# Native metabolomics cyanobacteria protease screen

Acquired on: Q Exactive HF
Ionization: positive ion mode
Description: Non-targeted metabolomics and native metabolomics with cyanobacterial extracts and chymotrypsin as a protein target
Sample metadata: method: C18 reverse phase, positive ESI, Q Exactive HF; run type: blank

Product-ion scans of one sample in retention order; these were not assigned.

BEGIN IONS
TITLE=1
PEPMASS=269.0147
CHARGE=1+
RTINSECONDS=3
73.047 100
75.044 26
91.058 96
92.057 12
93.055 31
228.999 15
229.021 8
230.999 35
240.945 7
253.003 7
253.954 15
254.960 36
254.982 22
266.996 78
END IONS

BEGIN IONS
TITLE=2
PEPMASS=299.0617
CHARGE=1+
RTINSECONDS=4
57.958 10
73.047 17
91.058 28
269.001 21
283.048 25
285.028 100
END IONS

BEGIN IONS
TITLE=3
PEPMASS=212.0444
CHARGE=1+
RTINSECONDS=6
53.015 33
84.024 39
143.002 41
212.046 100
END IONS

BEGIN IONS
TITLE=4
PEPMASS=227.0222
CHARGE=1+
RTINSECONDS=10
73.071 85
117.993 82
188.128 83
224.266 100
END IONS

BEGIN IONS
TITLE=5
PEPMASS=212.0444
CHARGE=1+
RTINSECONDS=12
63.971 45
88.942 41
142.168 36
212.047 100
END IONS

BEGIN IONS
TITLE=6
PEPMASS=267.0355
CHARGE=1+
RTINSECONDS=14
73.047 100
91.058 93
211.027 7
225.042 7
227.022 12
229.002 38
240.947 7
247.013 6
248.988 5
250.970 4
251.005 7
252.983 27
265.019 22
267.035 21
END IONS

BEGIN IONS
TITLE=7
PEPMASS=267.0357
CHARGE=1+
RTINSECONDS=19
70.932 6
73.047 91
91.058 100
182.157 6
217.878 22
217.904 15
227.022 11
229.001 42
240.946 7
247.012 8
250.968 8
252.984 23
265.020 36
267.032 14
END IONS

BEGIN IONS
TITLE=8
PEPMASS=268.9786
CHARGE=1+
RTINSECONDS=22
78.038 2
224.286 3
254.963 2
266.997 3
268.978 100
END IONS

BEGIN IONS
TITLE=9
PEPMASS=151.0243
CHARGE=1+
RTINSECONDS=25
67.055 27
79.055 16
81.071 34
95.050 18
95.086 47
105.070 39
109.065 39
109.102 40
117.967 21
123.045 19
123.081 33
123.117 21
128.019 24
151.024 100
END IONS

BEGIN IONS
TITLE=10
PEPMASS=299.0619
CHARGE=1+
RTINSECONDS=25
268.997 7
283.030 23
285.025 13
299.061 100
END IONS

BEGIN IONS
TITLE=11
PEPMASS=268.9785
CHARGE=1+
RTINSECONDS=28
137.117 2
224.286 3
254.963 3
267.000 3
268.978 100
END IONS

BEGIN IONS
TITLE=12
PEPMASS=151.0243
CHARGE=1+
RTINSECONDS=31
55.055 16
67.055 17
73.047 19
81.070 22
91.057 15
95.049 31
95.086 51
105.070 34
109.065 34
109.101 37
117.966 23
123.081 34
123.117 20
130.827 16
151.024 100
END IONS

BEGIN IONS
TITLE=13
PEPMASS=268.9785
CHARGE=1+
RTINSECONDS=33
78.088 2
83.903 1
98.856 2
212.160 2
224.272 2
266.998 3
268.978 100
END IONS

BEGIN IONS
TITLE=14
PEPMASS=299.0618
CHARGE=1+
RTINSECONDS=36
73.048 7
86.118 4
281.052 8
283.029 21
285.030 13
299.062 100
END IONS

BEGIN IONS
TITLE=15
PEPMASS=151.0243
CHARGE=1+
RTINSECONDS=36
65.048 15
81.070 16
95.049 26
95.086 45
109.065 47
109.102 29
117.966 31
123.045 22
123.081 34
128.020 19
140.982 19
151.024 100
END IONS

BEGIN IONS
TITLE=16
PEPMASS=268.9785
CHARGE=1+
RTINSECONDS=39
124.056 1
224.272 2
266.999 3
268.978 100
END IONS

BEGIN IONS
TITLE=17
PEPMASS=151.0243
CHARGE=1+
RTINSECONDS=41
67.055 21
95.086 43
100.025 18
109.102 29
117.967 17
123.081 25
128.020 20
133.101 18
151.024 100
END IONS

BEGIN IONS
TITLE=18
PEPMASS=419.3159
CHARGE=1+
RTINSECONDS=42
57.071 43
71.086 100
85.102 43
149.024 88
217.985 31
END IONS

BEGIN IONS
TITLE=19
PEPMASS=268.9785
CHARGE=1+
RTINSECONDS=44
91.057 1
224.275 2
240.906 1
254.963 3
255.935 2
262.150 1
266.999 3
268.978 100
END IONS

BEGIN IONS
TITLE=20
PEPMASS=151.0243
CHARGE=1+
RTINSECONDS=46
67.055 16
75.027 18
79.029 14
81.070 22
95.086 35
105.070 19
109.065 25
109.101 33
115.856 13
116.982 14
117.966 20
118.036 19
128.019 34
151.024 100
END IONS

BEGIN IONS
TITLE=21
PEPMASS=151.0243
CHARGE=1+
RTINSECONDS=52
67.055 22
81.070 28
95.050 17
95.086 26
99.031 14
100.025 27
102.870 16
109.066 17
109.102 20
117.966 25
123.081 20
128.020 37
146.029 15
146.989 15
151.024 100
END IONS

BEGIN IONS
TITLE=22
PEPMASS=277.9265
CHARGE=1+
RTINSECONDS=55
88.871 5
254.910 100
272.921 79
277.926 11
END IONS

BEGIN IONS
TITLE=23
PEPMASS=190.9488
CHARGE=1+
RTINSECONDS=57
80.955 4
160.939 17
178.948 100
185.928 4
190.949 10
END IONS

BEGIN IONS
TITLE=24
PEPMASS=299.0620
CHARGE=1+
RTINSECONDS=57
68.919 4
211.866 5
253.195 6
267.000 6
283.030 17
285.029 11
299.062 100
END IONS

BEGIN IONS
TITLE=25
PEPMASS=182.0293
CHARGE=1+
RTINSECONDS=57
80.946 8
116.966 17
130.982 21
144.002 5
144.998 15
156.998 7
159.013 100
175.008 4
END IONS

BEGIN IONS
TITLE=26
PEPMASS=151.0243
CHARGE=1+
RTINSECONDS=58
75.027 21
81.071 27
81.950 17
95.049 23
95.086 60
103.999 20
105.071 21
109.065 33
109.102 30
119.055 16
123.081 42
128.020 26
145.042 17
151.024 100
END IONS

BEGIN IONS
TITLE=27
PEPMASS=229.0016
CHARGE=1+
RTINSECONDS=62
110.027 6
125.930 6
172.974 19
186.990 32
190.985 54
192.963 7
201.006 12
202.985 17
205.001 100
206.980 13
219.015 25
220.996 32
228.999 33
END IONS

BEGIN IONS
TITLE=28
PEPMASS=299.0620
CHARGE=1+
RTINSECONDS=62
73.047 6
164.796 6
192.110 7
282.994 9
283.030 23
285.030 15
299.063 100
END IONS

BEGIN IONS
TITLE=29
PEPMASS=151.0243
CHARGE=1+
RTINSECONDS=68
81.070 38
95.086 33
105.071 28
109.065 23
123.080 20
151.024 100
END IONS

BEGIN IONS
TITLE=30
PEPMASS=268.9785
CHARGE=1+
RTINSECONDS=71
224.276 2
266.999 4
268.978 100
END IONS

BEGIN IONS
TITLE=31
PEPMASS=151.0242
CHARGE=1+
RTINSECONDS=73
62.070 17
67.055 15
81.070 24
95.086 27
105.070 20
109.065 17
123.081 22
151.024 100
END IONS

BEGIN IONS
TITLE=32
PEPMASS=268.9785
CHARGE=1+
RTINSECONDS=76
220.221 4
220.241 3
266.999 2
268.978 100
END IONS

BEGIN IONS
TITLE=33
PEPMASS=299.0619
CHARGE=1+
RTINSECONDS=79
73.047 5
77.931 5
123.926 5
268.997 6
283.026 11
285.028 15
299.062 100
END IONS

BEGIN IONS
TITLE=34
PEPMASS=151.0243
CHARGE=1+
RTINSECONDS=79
68.983 18
81.070 26
92.007 14
95.086 34
100.024 14
105.070 20
109.065 31
131.152 16
151.024 100
END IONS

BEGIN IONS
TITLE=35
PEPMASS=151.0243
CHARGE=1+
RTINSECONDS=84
67.055 30
81.070 23
93.054 19
93.071 18
95.086 35
105.070 31
117.967 20
123.081 30
133.102 19
151.024 100
END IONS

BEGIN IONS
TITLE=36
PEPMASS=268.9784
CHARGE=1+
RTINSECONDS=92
220.221 5
220.243 3
268.978 100
END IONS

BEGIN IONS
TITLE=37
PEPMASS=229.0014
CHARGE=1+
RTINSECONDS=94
186.955 10
224.273 8
229.001 100
END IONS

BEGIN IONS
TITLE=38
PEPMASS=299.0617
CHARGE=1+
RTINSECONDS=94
131.112 6
219.090 5
268.997 6
283.029 16
285.028 16
299.061 100
END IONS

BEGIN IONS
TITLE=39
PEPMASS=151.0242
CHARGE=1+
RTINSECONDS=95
52.997 20
55.954 23
67.055 24
81.070 27
93.055 31
95.086 32
102.995 22
105.071 28
109.065 27
116.967 25
151.024 100
END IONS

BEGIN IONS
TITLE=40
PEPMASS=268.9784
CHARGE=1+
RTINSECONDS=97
64.095 2
73.047 2
78.907 2
175.186 2
224.273 2
231.110 2
253.955 2
266.999 3
268.978 100
END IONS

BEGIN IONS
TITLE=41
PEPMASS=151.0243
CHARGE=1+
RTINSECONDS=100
67.055 17
81.070 26
95.085 26
98.904 19
105.070 23
109.065 25
117.967 30
123.081 26
140.981 18
151.024 100
END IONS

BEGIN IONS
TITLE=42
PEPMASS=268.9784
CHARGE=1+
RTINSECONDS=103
54.852 2
56.154 2
80.522 2
124.671 3
138.043 2
165.674 2
205.521 2
245.887 2
268.978 100
END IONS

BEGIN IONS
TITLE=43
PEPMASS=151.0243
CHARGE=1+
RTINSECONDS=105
64.043 19
95.050 23
95.086 24
105.070 20
109.065 29
117.966 32
123.081 25
140.983 22
151.024 100
END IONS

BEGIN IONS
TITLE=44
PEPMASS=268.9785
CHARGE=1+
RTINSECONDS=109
53.602 2
85.188 2
91.058 2
163.398 2
178.574 2
267.000 3
268.978 100
END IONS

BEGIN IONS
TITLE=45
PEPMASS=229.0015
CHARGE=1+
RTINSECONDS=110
111.089 5
167.003 6
186.954 13
190.988 6
229.001 100
END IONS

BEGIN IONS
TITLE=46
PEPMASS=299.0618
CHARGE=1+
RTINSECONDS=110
61.916 5
64.068 5
91.058 8
97.990 6
223.771 6
268.997 5
283.031 19
285.029 15
299.061 100
END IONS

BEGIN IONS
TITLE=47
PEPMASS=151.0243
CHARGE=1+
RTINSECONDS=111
68.897 21
81.070 30
95.086 42
105.095 21
117.966 45
151.024 100
END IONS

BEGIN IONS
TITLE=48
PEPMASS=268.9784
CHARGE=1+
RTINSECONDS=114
64.380 2
100.586 2
224.263 2
224.285 3
268.978 100
END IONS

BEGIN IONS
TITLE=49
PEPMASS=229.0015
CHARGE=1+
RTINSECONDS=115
55.067 5
145.100 5
186.954 16
190.984 8
229.001 100
END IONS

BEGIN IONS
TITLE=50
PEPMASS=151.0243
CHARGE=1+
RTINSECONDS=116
81.070 25
95.086 22
109.101 27
117.966 17
140.983 15
151.024 100
END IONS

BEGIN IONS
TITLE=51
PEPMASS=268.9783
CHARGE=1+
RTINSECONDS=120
73.001 2
89.899 2
266.999 3
268.978 100
END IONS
